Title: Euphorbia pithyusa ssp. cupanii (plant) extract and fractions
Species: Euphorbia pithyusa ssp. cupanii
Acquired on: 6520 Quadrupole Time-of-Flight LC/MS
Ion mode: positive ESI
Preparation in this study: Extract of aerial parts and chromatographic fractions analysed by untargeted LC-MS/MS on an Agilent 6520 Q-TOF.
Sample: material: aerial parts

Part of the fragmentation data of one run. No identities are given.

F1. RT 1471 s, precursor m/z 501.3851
109.0401 550
109.0515 247
109.0602 103
116.9394 149
116.9476 51
149.0739 999
149.0955 239
149.1062 128
149.1252 43
184.0630 198
204.9174 79
213.2193 60
302.2533 191
302.2702 79
334.6599 262
334.6759 80
345.2299 179
345.2429 85
393.8436 265
393.8582 108
403.3444 435
403.3675 242
403.3823 97
451.0377 404
451.0923 43
469.8017 68
469.8159 54
472.6701 247

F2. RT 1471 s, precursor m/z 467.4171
69.0812 855
69.0906 328
69.0976 191
83.0980 189
95.1005 565
95.1105 277
97.1140 437
107.0990 711
107.1239 96
119.1005 999
119.1257 93
121.1149 671
121.1353 134
135.1334 202
149.1512 189
160.9391 191
160.9494 94
161.1460 176
175.1641 452
203.2003 237
212.1735 632
212.1862 260
212.2034 133
287.2613 846
287.2908 196
287.3116 100
344.1698 138
408.7674 250

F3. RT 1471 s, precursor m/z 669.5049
57.0408 270
73.0551 770
81.0788 388
137.1062 185
139.1222 282
198.0365 255
209.1244 498
209.1378 249
247.1413 403
308.1623 195
335.2658 339
365.2401 486
373.2446 475
373.2585 188
375.1862 178
386.2488 495
386.2654 241
391.2533 186
416.2534 314
431.2831 255
489.3187 372
489.3339 252
499.3410 186
540.3812 330
540.4013 182
553.3960 243
562.1880 193
581.3890 999

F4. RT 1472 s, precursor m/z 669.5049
57.0809 240
57.0855 149
67.0651 168
135.0759 426
175.1667 152
209.1360 158
222.1388 67
239.1103 244
247.1533 528
303.1817 407
335.2863 93
357.2667 129
389.2537 146
391.2687 134
429.2851 792
429.2975 340
429.3247 116
431.3048 230
445.3203 485
485.3597 143
512.3753 72
567.4346 81
579.3089 125
581.0648 142
581.0927 64
581.4093 999
581.4470 141
651.5009 82

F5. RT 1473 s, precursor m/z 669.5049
55.0624 402
109.1115 189
153.0595 293
155.0405 240
195.1095 198
206.1375 211
209.1239 200
223.1453 175
247.1398 720
248.1438 172
301.2224 423
301.2401 202
315.1298 173
335.2255 213
335.2703 348
357.2491 173
373.2487 247
375.1908 261
389.2359 161
429.2682 636
485.3308 291
528.3517 196
529.3564 265
537.3323 191
540.3917 182
581.3881 999
581.4100 430
581.4360 246

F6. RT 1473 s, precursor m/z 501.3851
66.0152 875
66.0429 51
109.0385 487
109.0491 204
119.0542 999
119.0785 211
119.0856 154
119.0954 59
119.1030 66
119.1201 73
121.0343 903
121.0458 416
121.0559 146
121.0652 80
150.0346 238
150.0453 126
150.0575 59
311.3346 176
351.8991 301
351.9163 168
366.0039 214
403.3312 646
403.3445 472
403.3686 116
403.3820 66
403.4030 59
425.3801 205
456.6554 65

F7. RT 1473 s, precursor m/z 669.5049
79.0284 168
81.0822 409
81.0896 213
137.1120 491
169.0623 174
209.1347 193
247.1514 543
301.2386 297
304.7154 404
318.1186 212
335.2078 634
335.2843 201
336.2489 416
347.2074 215
357.2602 339
364.2530 501
364.2726 231
390.2257 226
429.2889 674
429.3015 280
471.3418 253
472.3389 238
499.3801 285
540.4027 205
581.4081 999
581.4268 539
581.4545 172
582.9250 270

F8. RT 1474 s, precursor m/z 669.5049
111.0965 582
121.1143 394
137.0723 118
139.0544 205
153.1428 129
171.1345 265
211.0753 122
247.1530 309
281.1570 182
303.1792 563
335.2415 311
351.2413 125
375.2409 147
391.2709 344
416.2773 239
429.2852 127
432.3026 214
471.3351 145
485.3568 176
503.3707 161
543.3876 164
553.4103 119
581.4113 999
581.4534 160
582.4081 192
582.4251 152
596.3748 165
651.4976 166

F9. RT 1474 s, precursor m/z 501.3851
65.0102 238
95.1282 90
99.0583 166
99.0660 53
109.0395 505
109.0592 116
109.0744 47
150.0464 999
150.0704 218
150.0811 74
150.0934 46
150.8601 166
150.8678 63
232.7708 66
276.0621 205
357.4109 220
357.4330 57
501.3828 523

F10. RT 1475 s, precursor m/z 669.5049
67.0640 421
67.0693 248
167.0789 690
167.1032 121
183.8693 198
221.1258 172
235.1065 287
247.1400 141
248.8521 359
301.2214 252
303.1683 719
357.2485 359
387.2282 130
401.2418 837
401.2788 135
418.3980 145
418.4174 86
485.3394 219
485.3621 88
497.2924 111
557.7526 104
581.3880 999
581.4092 183
581.4329 147
595.4127 370
595.4289 199
595.4455 102
669.4962 140

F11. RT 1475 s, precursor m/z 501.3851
66.0191 250
66.0247 119
109.0372 999
109.0585 94
109.1168 67
150.0637 715
150.0729 476
150.0829 198
150.1002 79
230.2305 676
235.7446 361
254.9015 293
254.9157 119
255.8514 268
270.7477 111
285.9651 198
296.6828 145
296.6943 94
360.7723 239
360.7992 96
403.7103 609
403.7324 267
410.7350 119
416.8786 621
416.8926 310
492.9813 354
493.0001 119

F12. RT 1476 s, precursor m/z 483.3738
215.0885 343
215.0968 220
215.1140 75
274.0514 163
274.0624 56
281.0365 145
281.0503 62
339.0800 386
339.0923 187
339.1160 72
389.1813 175
389.2018 63
483.3777 999

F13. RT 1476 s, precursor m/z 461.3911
57.0804 515
57.0874 169
67.0665 262
69.0815 999
69.0877 259
71.0970 250
93.0813 339
93.0893 168
97.1154 441
97.1263 150
99.0565 277
105.0843 516
105.0954 234
109.0799 139
127.0550 243
131.0983 155
133.0792 276
137.0741 365
145.1180 436
147.0967 360
147.1075 159
163.0920 153
167.0888 170
187.1297 148
191.1250 455
211.1668 335
225.1873 118
359.3583 239

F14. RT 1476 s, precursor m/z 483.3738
101.9011 95
126.0603 536
126.0729 188
168.9761 150
215.0894 999
215.1054 513
215.1148 220
215.1394 78
235.1340 165
235.1478 71
481.4890 111
481.5053 63
483.3694 494

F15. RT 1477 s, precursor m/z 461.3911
55.0650 584
57.0798 390
69.0814 693
71.0972 257
81.0612 271
81.0820 999
81.0900 223
83.0959 250
95.0994 914
97.1148 457
109.1140 215
111.0576 451
111.1304 321
121.0800 288
121.1180 640
137.0744 356
159.0937 233
159.1338 763
159.1447 352
161.1474 248
172.1013 309
173.1125 205
173.1239 190
174.1241 309
183.1361 217
187.1328 207
189.1454 269
203.1228 333

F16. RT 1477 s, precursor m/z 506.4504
57.0816 176
57.0882 120
69.0811 565
69.0976 110
81.0851 272
99.0561 97
109.1151 999
109.1349 126
109.1447 50
127.0540 383
127.0761 45
145.1169 222
151.0909 169
151.1013 79
161.1098 200
161.1291 52
182.8592 55
187.1323 217
225.1870 168
229.2185 224
229.2311 110
275.2020 104
275.2177 62
397.3763 136
398.0520 42

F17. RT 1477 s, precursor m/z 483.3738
79.9078 102
79.9279 11
261.8592 19
274.8364 45
293.3323 100
293.3599 19
322.7580 47
322.7719 23
342.9774 49
342.9893 25
349.4033 91
349.4230 38
388.0238 46
388.0467 26
427.2374 125
483.3695 999

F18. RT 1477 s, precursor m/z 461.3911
55.0285 185
55.0336 116
55.0662 117
57.0800 506
69.0829 217
71.0969 999
81.0824 904
81.0985 115
83.0978 541
93.0872 114
95.0988 300
99.0563 166
105.0846 241
109.1150 281
109.1235 110
137.0754 974
137.0982 119
145.1165 251
147.1342 144
151.0927 275
159.1335 295
173.1132 607
177.1064 107
187.1282 409
201.1450 235
205.1422 230
215.1265 236
383.3573 102

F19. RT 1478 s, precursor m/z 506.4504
55.0274 105
81.0823 276
83.0973 617
83.1029 365
83.1157 125
95.0997 999
95.1252 105
109.1143 353
111.1320 114
135.0950 518
157.1152 241
157.1259 102
159.1312 479
159.1411 254
163.1295 174
163.1415 67
167.0880 253
167.0985 145
173.1135 334
177.1030 180
177.1165 89
225.1506 315
225.1614 168
243.2294 169
257.2094 173
257.2219 76
383.3578 362
401.1975 146

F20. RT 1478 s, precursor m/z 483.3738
166.8768 999
166.8942 194
176.7837 254
176.7924 136
308.1789 510
308.1937 298
433.1196 95

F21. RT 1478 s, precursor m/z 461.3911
55.0616 405
57.0783 999
69.0774 733
71.0584 145
71.0952 632
71.1024 153
81.0802 286
85.1106 254
93.0779 265
93.0839 152
95.0954 279
95.1031 144
107.0945 232
109.0747 180
111.0540 219
111.0601 144
117.0801 226
137.0692 390
138.0675 212
151.0849 277
163.0874 484
165.0997 233
171.0911 240
173.1080 165
187.1218 326
191.1178 279
215.1530 163
229.1304 254

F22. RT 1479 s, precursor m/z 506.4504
55.0623 537
83.0937 342
85.1101 554
95.0943 999
95.1125 174
95.1284 57
107.0974 480
107.1259 57
121.1111 690
121.1186 401
121.1431 78
121.1507 51
126.9959 124
127.0481 307
127.0595 173
137.0684 622
137.0938 104
163.1226 268
163.1432 53
173.1095 331
173.1199 72
229.1481 58
300.1134 115
329.6607 159
329.6756 60
351.8231 61
383.4069 73
383.4186 58

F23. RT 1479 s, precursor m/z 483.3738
98.0434 37
185.1345 118
215.0863 213
215.0977 124
241.9275 73
292.2840 71
355.3743 121
355.4047 18
443.5314 46
451.8125 22
483.3744 999

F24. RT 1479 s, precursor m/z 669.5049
83.0999 231
83.1099 104
98.1195 174
109.0413 118
153.0677 119
192.1682 79
195.1182 278
199.1541 62
207.1146 86
211.0762 127
267.1412 102
315.2199 105
315.2354 67
333.2247 155
333.2360 88
335.2079 297
335.2714 211
337.2982 324
361.2276 203
429.2850 127
431.3068 95
483.9979 118
499.3683 156
531.3917 61
541.3774 999
541.3988 218
541.4216 105
583.4346 218

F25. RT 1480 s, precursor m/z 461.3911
55.0642 355
55.0699 217
57.0795 322
69.0451 494
69.0816 999
79.0658 429
81.0819 464
81.0926 194
95.0997 932
95.1063 483
95.1160 164
95.1268 74
99.0599 749
99.0856 66
109.0866 156
119.0989 608
135.0985 168
151.1299 325
173.1134 501
173.1414 88
187.1281 88
198.1610 386
198.1703 236
198.1900 66
215.1595 361
215.1875 78
233.1758 170
233.1895 99

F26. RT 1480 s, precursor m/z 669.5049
55.0638 231
57.0453 273
107.0998 193
121.1168 140
155.9375 511
211.0777 112
215.0868 151
215.0962 99
221.1326 100
235.1159 160
333.2330 168
335.2869 126
336.2115 223
337.2994 382
337.3112 209
359.2819 116
375.2385 123
391.2715 258
391.2849 126
405.2939 190
418.2980 265
431.3056 607
487.3661 256
541.3818 999
541.4088 214
542.3870 179
542.4017 114
669.5031 124

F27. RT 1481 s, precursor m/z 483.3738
351.3898 92
351.4028 50
483.3736 999

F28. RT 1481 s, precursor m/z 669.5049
95.0971 374
138.0450 999
139.0509 427
167.0835 506
207.1189 348
209.1331 302
211.0778 302
269.1960 254
295.1750 371
304.1823 454
333.2252 729
335.2076 314
337.2964 245
376.2430 370
389.2256 339
405.2869 254
431.3042 583
431.3245 305
445.3176 640
445.3283 366
471.3448 339
487.3555 824
487.3749 437
487.3939 283
541.3824 975
541.4127 247
542.3889 360
651.4985 300

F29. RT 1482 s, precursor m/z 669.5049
79.0247 424
153.0658 319
155.0415 330
207.1111 363
219.1472 270
241.0202 323
247.1391 411
263.1340 571
265.1183 370
287.1719 280
307.1608 527
317.2170 412
335.1557 596
335.1929 233
335.2705 313
389.2398 318
394.1800 298
418.2815 395
431.2892 432
473.3378 443
485.3375 347
487.3485 725
539.3831 314
541.3605 999
541.3823 394
583.4110 760
583.4337 249
651.4553 303

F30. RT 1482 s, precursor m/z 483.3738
213.8870 218
288.1480 897
288.1619 652
288.1866 155
303.1512 568
345.9096 286
386.2886 999
386.3147 355
398.8015 155
483.3746 130

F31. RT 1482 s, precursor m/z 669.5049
55.0635 348
69.0810 667
69.0892 340
79.0284 779
153.0684 546
179.0917 324
211.0757 547
247.1546 389
247.1873 290
263.1456 571
263.1855 419
281.1594 465
281.1710 287
308.1770 377
322.1949 679
361.2152 536
392.2845 399
418.2972 876
431.3022 824
449.2753 711
487.3758 520
541.3833 999
542.4236 354
542.4395 298
543.3954 339
579.4297 418
583.4330 314
623.4644 723

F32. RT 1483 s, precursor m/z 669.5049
69.0797 239
69.0849 136
79.0271 124
109.1161 230
153.0690 88
185.1358 178
209.1333 108
307.1747 111
335.2047 212
337.2205 298
337.3013 153
376.2469 114
431.3029 414
431.3167 227
445.3236 108
471.3079 124
501.3875 195
531.7251 99
541.3802 999
541.3995 185
541.4224 86
583.4275 696
583.4630 208
623.4577 296
623.4738 137
643.8674 98
651.4979 155
669.5107 149

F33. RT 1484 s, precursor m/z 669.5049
95.0191 243
209.1284 271
237.1584 447
237.1736 240
247.1411 515
263.1360 351
263.1473 211
319.2347 213
337.2846 472
349.2114 243
363.2218 803
391.2112 322
418.2860 215
427.3639 285
431.2802 999
449.3042 208
487.3394 235
487.3541 248
501.3607 406
541.3535 351
541.3663 252
541.3909 381
542.3557 407
581.4186 240
583.4008 562
583.4247 206
623.4385 549
623.4589 286

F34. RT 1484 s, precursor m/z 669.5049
95.0942 590
121.1120 251
165.1395 354
189.1372 148
207.1092 406
263.1334 166
267.1334 249
280.0858 145
331.0972 143
333.2124 618
333.2276 240
335.1964 196
337.2879 169
418.2803 283
431.2950 346
471.2809 414
471.3073 444
487.3468 343
541.3630 441
541.3865 175
541.4026 155
542.4020 273
542.4162 199
543.3738 304
583.4020 999
583.4226 492
623.4380 967
623.4638 226

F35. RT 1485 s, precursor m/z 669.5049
67.0667 126
209.1342 141
211.0785 232
247.1530 284
247.1640 164
263.1407 355
303.2542 181
307.1722 238
307.1835 148
337.2991 143
359.2878 147
431.3068 483
473.3557 246
473.3770 126
487.3703 249
541.3785 287
541.4210 134
543.3975 469
543.4157 277
583.4347 757
583.4599 251
595.4644 236
595.4800 167
623.4631 999
623.4864 342
623.5120 159
624.2354 145
624.9654 120

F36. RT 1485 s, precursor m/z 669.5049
55.0650 635
95.1024 185
98.1103 336
105.0433 295
167.0854 326
267.1426 418
279.1453 240
287.1853 360
323.2105 305
333.2253 268
337.2990 666
415.3108 205
418.2949 303
419.3062 201
445.3207 774
446.3156 268
487.3676 224
517.3483 289
541.3802 405
541.4167 402
542.4198 554
543.3995 558
553.4178 185
581.4543 266
583.4293 999
595.4629 345
623.4649 718
669.5122 207

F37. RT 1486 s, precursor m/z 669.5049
81.0793 281
83.0928 227
109.1099 197
166.1061 139
207.1084 436
208.1104 142
249.1533 179
263.1342 110
281.1411 205
287.1696 300
315.2004 174
337.2844 174
359.2654 138
377.2398 390
389.2342 200
431.2881 190
473.3310 297
525.3565 168
541.3911 125
543.3730 513
543.3867 240
583.4012 764
584.4047 196
623.4349 999
623.4785 150
624.4234 139
651.4596 170
651.4791 118

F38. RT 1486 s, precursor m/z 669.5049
103.0650 146
106.1336 113
133.1139 80
207.1074 193
211.0691 150
263.1352 118
287.1733 459
287.1866 107
333.2141 100
335.1552 182
337.2846 132
429.2711 147
431.2839 275
431.3033 127
432.2964 157
487.3496 170
519.3708 158
541.3951 351
543.3727 393
543.8774 84
583.4099 783
583.4329 187
583.4576 83
623.4361 999
623.4694 298
623.5031 80
623.9361 144
623.9504 88

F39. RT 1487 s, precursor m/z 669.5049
79.0636 376
153.0608 256
223.1315 228
223.1406 139
247.1386 273
267.1325 168
303.1657 222
303.1772 115
333.1741 106
337.2831 216
343.1971 337
349.2115 213
375.2269 247
387.2246 105
471.2773 120
501.3575 264
502.3715 183
539.3484 146
541.3748 161
541.3934 339
541.4119 148
543.3738 999
543.3946 345
583.4019 953
583.4316 168
623.4066 124
623.4384 297
623.4546 225

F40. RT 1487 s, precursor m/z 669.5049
83.0949 113
123.1261 189
139.0449 93
195.1093 80
207.1057 122
222.1257 159
264.1396 281
264.1535 148
287.1730 456
287.1858 92
287.1981 87
301.6881 90
303.1662 139
349.1725 81
391.2184 127
401.2352 85
415.2129 98
471.3117 128
485.2892 84
543.3743 999
543.4230 97
583.3997 403
583.4227 156
585.0535 96
613.4542 80
623.4265 484
623.4707 99
624.4411 102

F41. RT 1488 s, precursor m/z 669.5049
83.0185 311
83.0933 191
83.0992 116
195.1075 183
195.1230 99
307.1645 517
307.1971 100
313.1844 101
337.2830 111
343.1995 442
343.2378 96
361.1856 99
391.2245 116
405.2247 196
425.7258 96
427.3701 132
431.2751 147
527.3716 97
541.3536 102
543.3733 999
543.3909 174
543.4088 125
544.3696 113
583.3638 232
583.3999 755
583.4162 259
595.4459 198
623.4341 469

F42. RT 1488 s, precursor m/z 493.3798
96.0342 97
156.0572 169
156.0677 58
197.0119 117
202.0517 103
206.0205 175
265.2523 84
353.9346 51
359.1016 363
433.3404 999
433.3817 213
433.3994 82
433.4310 47
469.1445 107

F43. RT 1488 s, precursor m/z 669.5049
155.0400 99
247.1411 205
272.0070 122
272.0185 52
287.1747 136
287.1928 56
308.9649 93
333.2138 104
337.2863 87
359.2562 56
365.0731 122
411.3598 59
415.2166 51
431.2535 109
432.2951 484
460.9532 94
466.2506 67
487.3460 97
543.3710 999
543.3884 646
543.4147 162
543.4307 75
574.6505 120
583.4043 253
612.2040 64
623.4357 337
623.4642 144
651.4635 97

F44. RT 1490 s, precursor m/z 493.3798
79.8910 94
121.1178 999
121.1472 125
243.0567 40
292.1642 138
367.2183 749
367.2700 79
433.3577 414
433.3745 188
433.4040 70

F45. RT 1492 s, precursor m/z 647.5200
136.8327 53
203.0853 393
203.1119 83
275.1434 36
279.1816 506
279.1969 241
279.2128 99
316.0040 93
316.0174 55
335.2428 646
335.2734 105
335.2866 39
337.0893 47
337.1028 48
463.7512 77
535.4301 525
535.4747 64
537.4018 483
537.4502 56
537.6733 53
537.7366 90
537.9507 69
537.9677 47
538.4188 254
538.8837 47
554.7161 70
645.3353 72
647.5232 999

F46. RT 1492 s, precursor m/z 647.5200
109.1082 64
149.1391 109
149.1490 57
225.1196 63
313.2854 131
335.2278 999
335.2428 399
335.2680 89
335.2797 46
391.2419 52
433.2843 177
433.2996 90
436.5363 46
496.5226 40
535.4044 615
535.4259 147
535.4706 46
538.3855 75

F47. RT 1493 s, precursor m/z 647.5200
99.1291 327
215.7705 60
262.2914 316
262.3026 187
262.3222 47
313.2973 149
335.2413 999
335.2607 272
335.2761 123
335.3977 52
336.2489 241
336.2822 48
338.2396 135
338.2584 59
391.2737 506
391.2871 155
392.2033 54
405.9303 49
474.1234 62
577.3783 58
647.5171 610

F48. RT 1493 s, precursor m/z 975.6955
83.9999 281
149.1511 999
165.1029 626
165.1180 312
301.1983 382
333.2256 305
353.1838 607
429.2879 960
462.1461 275
469.3253 298
487.3160 301
488.9286 290
573.3702 446
574.5234 273
581.3715 396
595.4338 297
609.9631 272
613.4395 361
619.4308 310
619.4663 623
641.4288 699
647.4128 511
653.3553 269
665.4731 906
665.4967 280
668.4910 719
694.3436 270
697.4358 339

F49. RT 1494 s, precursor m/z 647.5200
129.0591 53
221.2282 143
221.2457 61
223.1768 74
281.1444 41
313.2807 506
313.3118 51
313.3274 47
335.2278 999
335.2433 251
335.2616 183
391.2524 432
391.2727 138
391.2881 66
517.3565 109
535.4041 202
537.3794 144
543.9891 269

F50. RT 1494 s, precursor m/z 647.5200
191.1893 91
237.1187 207
237.1340 107
237.1471 55
281.1445 274
281.1551 50
307.9658 140
307.9865 44
313.2832 274
335.2249 915
335.2593 111
336.1440 51
391.2552 999
391.2766 252
391.3108 59
391.3396 46
392.0180 48
392.0938 50
417.1662 151
455.2014 94
519.3746 141
519.3896 91
519.4098 46
535.3982 207
537.3815 121
538.3842 204
607.6654 59
610.9088 95

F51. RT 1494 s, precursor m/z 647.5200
90.9896 119
257.2673 32
313.2960 372
335.2443 764
335.2595 174
335.2743 109
335.2845 60
335.3009 32
391.2728 227
391.2863 94
531.5182 35
535.4364 42
537.4080 134
579.0907 40
647.5174 999
